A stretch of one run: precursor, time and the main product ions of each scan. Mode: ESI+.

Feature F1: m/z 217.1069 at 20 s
strong (>30%): 111.046 155.070 173.083 217.110
medium (5-30%): 83.050 87.045 101.061 111.038 113.061 129.056 130.033 156.076 158.083 199.099
weak (<5%): 136.136 143.173

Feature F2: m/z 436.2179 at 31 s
strong (>30%): 149.023 211.096
medium (5-30%): 150.028 157.015 167.036 167.073 168.068 181.089 183.068 200.094 263.916 264.925 281.927 282.934 400.896
weak (<5%): 123.045 127.040 132.959 139.004 139.040 152.036 161.062 184.102 192.937 204.967 219.923 220.934 279.163

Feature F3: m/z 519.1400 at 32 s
strong (>30%): 171.011 177.033 184.076 196.043 317.086 359.058
medium (5-30%): 84.046 104.109 130.052 162.023 172.017 179.051 189.008 197.029 198.024 207.019 210.024 233.061 251.052 299.072 300.057 303.004 341.052 346.996 371.097 372.098 405.004 446.131

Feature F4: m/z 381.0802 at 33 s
strong (>30%): 381.079
medium (5-30%): 207.032 220.137 323.090
weak (<5%): 91.925 97.030 116.072 120.082 127.040 136.063 156.078 157.015 188.926 218.083 219.030 220.103 220.119

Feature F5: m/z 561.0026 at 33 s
strong (>30%): 186.991 205.002 230.981 248.992 404.998
medium (5-30%): 158.999 161.012 168.983 187.997 212.974 223.016 231.988 249.999 267.007 342.997 365.106 386.987 387.997 406.007
weak (<5%): 230.960

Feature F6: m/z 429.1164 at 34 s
strong (>30%): 212.954 256.944 429.116
medium (5-30%): 78.957 85.030 97.029 120.082 127.040 186.993 204.105 216.982 248.992 323.092
weak (<5%): 109.029 171.120 277.117 296.975 391.041

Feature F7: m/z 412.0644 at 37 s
strong (>30%): 166.088 185.044 250.035 251.093
medium (5-30%): 97.029 97.066 120.082 138.058 244.746 269.758 385.172

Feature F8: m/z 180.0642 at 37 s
strong (>30%): 136.039 152.107 164.034 165.042 180.065
medium (5-30%): 85.030 93.071 111.009 111.970 119.051 121.066 123.045 127.041 129.981 133.974 136.076 137.062 139.005 151.060 153.112 162.057 162.094 162.130 163.041 164.073 166.014 166.048
weak (<5%): 147.046

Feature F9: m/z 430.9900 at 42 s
strong (>30%): 104.964 155.070 170.974 172.990 191.070 216.980
medium (5-30%): 90.949 122.976 132.959 173.083 178.053 184.956 187.008 188.987 191.002 198.972 199.007 202.967 217.985 234.994 239.003 242.963 252.054 263.011 266.999 278.964 296.975 310.991

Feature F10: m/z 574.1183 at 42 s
strong (>30%): 574.118
medium (5-30%): 188.072 205.004 219.019 233.009 245.000 248.995 263.012 292.862 365.110 412.070 413.073 493.292

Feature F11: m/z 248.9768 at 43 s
strong (>30%): 78.957 158.999 184.099 186.994 205.004 205.031 205.064 207.026 230.985 232.099 232.136
medium (5-30%): 104.054 130.088 138.093 152.023 202.112

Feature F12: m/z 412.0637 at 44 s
strong (>30%): 412.064
medium (5-30%): 109.066 203.055 250.148
weak (<5%): 109.973 127.938 233.005 274.126 301.144 408.824

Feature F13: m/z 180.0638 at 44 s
strong (>30%): 136.039 152.107 164.034 180.064
medium (5-30%): 85.029 136.077 137.062 139.004 165.042 166.014
weak (<5%): 111.009 119.051 127.041 137.018 145.051 151.060 153.112 162.130 163.041

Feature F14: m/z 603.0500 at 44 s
strong (>30%): 201.007 219.018 244.997 263.007 415.018
medium (5-30%): 155.004 173.012 175.030 186.992 205.005 237.028 264.011 371.030 416.021 433.031
weak (<5%): 157.019 182.999 220.024 226.991 246.005 262.981 281.022 327.045 397.015

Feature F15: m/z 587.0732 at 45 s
strong (>30%): 159.050 219.018 244.997 263.007 341.035 381.032 399.042
medium (5-30%): 177.063 185.033 186.994 201.008 203.043 205.005 221.053 225.064 237.031 279.040 297.045 305.018 315.062 323.025 355.059 367.022 369.012 382.037 400.052 401.005 415.026

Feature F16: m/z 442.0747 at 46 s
strong (>30%): 442.074
medium (5-30%): 185.044 196.982 208.063 233.006 254.989 262.016

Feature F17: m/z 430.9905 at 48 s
strong (>30%): 104.964 155.070 170.974 172.990 216.979
medium (5-30%): 90.949 111.045 122.975 127.040 132.960 158.976 173.083 178.050 184.956 187.008 188.987 198.971 202.967 208.063 213.024 217.110 230.998 239.003 252.055 263.011 266.999 310.990 389.189

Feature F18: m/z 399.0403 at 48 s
strong (>30%): 159.052 186.994 203.041 205.002 219.018 237.031 245.001 263.008
medium (5-30%): 129.056 155.003 157.036 173.014 177.063 185.032 201.010 211.023 223.048 225.063 247.032 248.995 279.038 297.050 305.017 315.058 323.029 341.040 367.020 369.010

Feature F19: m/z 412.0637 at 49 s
strong (>30%): 412.064
medium (5-30%): 110.078 152.853 233.006 251.092 309.235
weak (<5%): 115.106

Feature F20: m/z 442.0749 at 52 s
strong (>30%): 442.075
medium (5-30%): 78.059 128.978 185.045 202.996 204.795 208.063 372.709 398.027

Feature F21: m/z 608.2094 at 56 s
strong (>30%): 188.071
medium (5-30%): 146.060 189.074 205.097

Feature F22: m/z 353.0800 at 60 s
strong (>30%): 185.042 353.084
medium (5-30%): 147.046 163.040 191.033 192.066
weak (<5%): 85.030 105.145 119.838 139.943 344.811

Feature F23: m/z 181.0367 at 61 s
strong (>30%): 113.964 131.974 136.039 152.107 164.034 166.014 181.037
medium (5-30%): 90.949 111.969 123.045 136.076 141.959 153.113 159.969 163.041 165.044
weak (<5%): 93.071 112.968 121.066 155.976 164.072 165.056

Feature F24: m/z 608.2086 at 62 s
strong (>30%): 188.071
medium (5-30%): 146.060 189.074 205.097
weak (<5%): 144.081 206.101

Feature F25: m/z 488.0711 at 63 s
strong (>30%): 284.044 300.039 302.055 324.038 340.035 342.049
medium (5-30%): 84.961 91.928 98.976 122.019 128.987 153.151 162.993 177.009 237.030 241.029 256.052 265.026 282.033 301.047 303.061 312.043 318.051 343.056 358.051 382.050

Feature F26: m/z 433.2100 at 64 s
strong (>30%): 155.070 433.206
medium (5-30%): 83.050 111.044 156.076 173.083 208.064 217.107 389.186
weak (<5%): 188.073

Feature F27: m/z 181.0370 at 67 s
strong (>30%): 113.964 131.974 152.107 166.014 181.037
medium (5-30%): 90.949 111.970 136.039 136.077 141.959 153.112 159.969 163.041 164.037 165.043
weak (<5%): 93.071 167.019

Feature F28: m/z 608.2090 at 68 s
strong (>30%): 188.071 205.097
medium (5-30%): 146.060 189.074
weak (<5%): 206.101

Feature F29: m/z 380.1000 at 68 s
strong (>30%): 380.095
medium (5-30%): 185.045 218.046
weak (<5%): 98.107 107.096 120.083 147.046 233.029 327.355

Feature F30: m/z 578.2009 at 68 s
strong (>30%): 188.071 205.097
medium (5-30%): 146.060 189.074
weak (<5%): 206.101

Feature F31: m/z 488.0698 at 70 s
strong (>30%): 284.044 300.039 302.055 324.039 340.035 342.050
medium (5-30%): 98.977 158.999 219.021 237.030 241.028 266.037 301.047 303.060 312.044 318.055 322.026 341.042 343.057 358.049 382.048
weak (<5%): 84.961 108.037 242.039 285.051

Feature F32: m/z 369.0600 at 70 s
strong (>30%): 85.030 138.055 162.055 166.050 190.053 208.061 352.066
medium (5-30%): 91.040 110.061 127.041 157.993 160.041 177.056 178.052 206.047 207.067 208.097 208.136 234.020 234.043 275.851

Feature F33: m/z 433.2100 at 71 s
strong (>30%): 155.070 433.206
medium (5-30%): 111.044 156.074 173.081 208.064 217.107 224.059 389.184
weak (<5%): 83.050 127.076

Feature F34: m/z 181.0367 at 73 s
strong (>30%): 113.964 131.974 152.107 166.013 181.037
medium (5-30%): 90.949 111.970 136.041 136.077 141.960 153.112 159.969 163.041 164.037 165.044 167.020
weak (<5%): 155.977

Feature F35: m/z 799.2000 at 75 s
strong (>30%): 185.042 231.047 396.091 426.101
medium (5-30%): 191.058 203.055 234.040 397.101 427.112
weak (<5%): 326.074 475.409 502.481 531.982 603.092

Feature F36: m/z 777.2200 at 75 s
strong (>30%): 166.050 194.045 196.060 212.055 224.055
medium (5-30%): 153.057 178.053 181.040 195.051 225.063 242.066
weak (<5%): 197.066 224.035

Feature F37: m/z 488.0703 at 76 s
strong (>30%): 284.044 300.039 302.055 324.039 340.034 342.050
medium (5-30%): 116.988 127.146 162.993 219.020 224.059 237.031 247.017 254.037 266.033 278.037 285.051 301.047 312.043 318.050 322.026 340.001 343.058 358.051 382.049 382.429 400.061
weak (<5%): 128.987

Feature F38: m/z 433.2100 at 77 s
strong (>30%): 155.070 433.207
medium (5-30%): 83.051 111.045 156.074 173.081 208.061 217.111 389.187
weak (<5%): 127.077 129.056 390.188

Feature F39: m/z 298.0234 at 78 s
strong (>30%): 84.960 224.055 273.020 298.024
medium (5-30%): 89.061 102.972 136.064 208.064 252.052 255.010 280.050 288.044
weak (<5%): 97.030 154.060 234.079 242.746 283.178

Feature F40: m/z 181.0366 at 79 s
strong (>30%): 113.964 131.974 152.107 163.039 166.014 181.037
medium (5-30%): 90.949 95.014 111.970 120.082 135.046 136.078 141.961 145.030 159.969 165.044 167.020
weak (<5%): 93.071 129.980 136.040 153.112 164.035

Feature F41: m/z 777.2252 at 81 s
strong (>30%): 166.050 194.045 196.061 212.055 224.055
medium (5-30%): 153.057 167.056 178.050 181.037 195.052 197.067 225.063 242.066
weak (<5%): 137.049 208.062 224.035

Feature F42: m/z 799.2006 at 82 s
strong (>30%): 185.042 231.048 426.101
medium (5-30%): 191.058 203.056 396.092 427.103
weak (<5%): 296.070 410.112 495.089 634.491

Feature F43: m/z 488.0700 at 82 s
strong (>30%): 284.044 300.039 302.054 324.039 340.034 342.050
medium (5-30%): 84.961 98.977 116.987 128.987 162.993 237.031 256.051 264.031 266.038 270.033 282.032 285.052 298.027 301.044 312.042 316.037 318.055 322.028 325.048 358.051 382.049 400.061

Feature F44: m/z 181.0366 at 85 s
strong (>30%): 113.964 131.974 152.107 166.014 181.037
medium (5-30%): 95.014 120.081 141.959 153.112 159.971 163.039 165.043 167.020
weak (<5%): 90.949 111.970 136.040 136.077 145.030 164.035 166.051 171.066

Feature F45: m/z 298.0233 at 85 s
strong (>30%): 84.960 208.060 224.055 280.045 298.024
medium (5-30%): 89.061 102.972 120.982 133.087 136.063 153.057 180.067 206.046 225.062 252.050 255.009 270.030 273.020 283.179 288.042
weak (<5%): 83.874 85.030 87.045 97.030 118.973 177.057 275.982 283.003

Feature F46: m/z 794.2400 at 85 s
strong (>30%): 196.060 224.055 242.066
medium (5-30%): 166.052 181.040 194.045 197.066 212.059 224.035 225.059 243.073

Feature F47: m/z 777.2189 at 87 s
strong (>30%): 166.050 194.045 196.060 212.055 224.055
medium (5-30%): 153.055 167.053 178.050 181.037 195.048 225.059 242.066
weak (<5%): 110.060 123.044 137.047 138.055 197.063 213.059

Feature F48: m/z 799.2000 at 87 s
strong (>30%): 185.042 231.047 426.100
medium (5-30%): 186.049 191.055 203.053 296.066 396.091 427.104
weak (<5%): 426.045

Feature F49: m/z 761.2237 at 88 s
strong (>30%): 178.050 196.061
medium (5-30%): 150.057 179.056 194.048 208.064 224.055 242.070
weak (<5%): 166.052 197.067 209.066 212.058 226.075

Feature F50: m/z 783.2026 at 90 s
strong (>30%): 185.042 380.095 410.106 426.101
medium (5-30%): 203.055 218.042 231.048 248.057 381.099 411.124 427.112
weak (<5%): 191.058

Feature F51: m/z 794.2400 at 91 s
strong (>30%): 196.060 224.055 242.066
medium (5-30%): 166.050 181.037 194.045 197.064 212.055 225.059 243.073
weak (<5%): 153.057

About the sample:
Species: Zea mays
MS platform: Q-Exactive
Study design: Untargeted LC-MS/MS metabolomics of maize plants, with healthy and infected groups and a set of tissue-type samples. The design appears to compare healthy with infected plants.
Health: infected
Method: Q-Exactive LC-MS/MS
Project: 3D-Maize I
Tags: Maize, Metabolomics, LC-MS/MS
Accession: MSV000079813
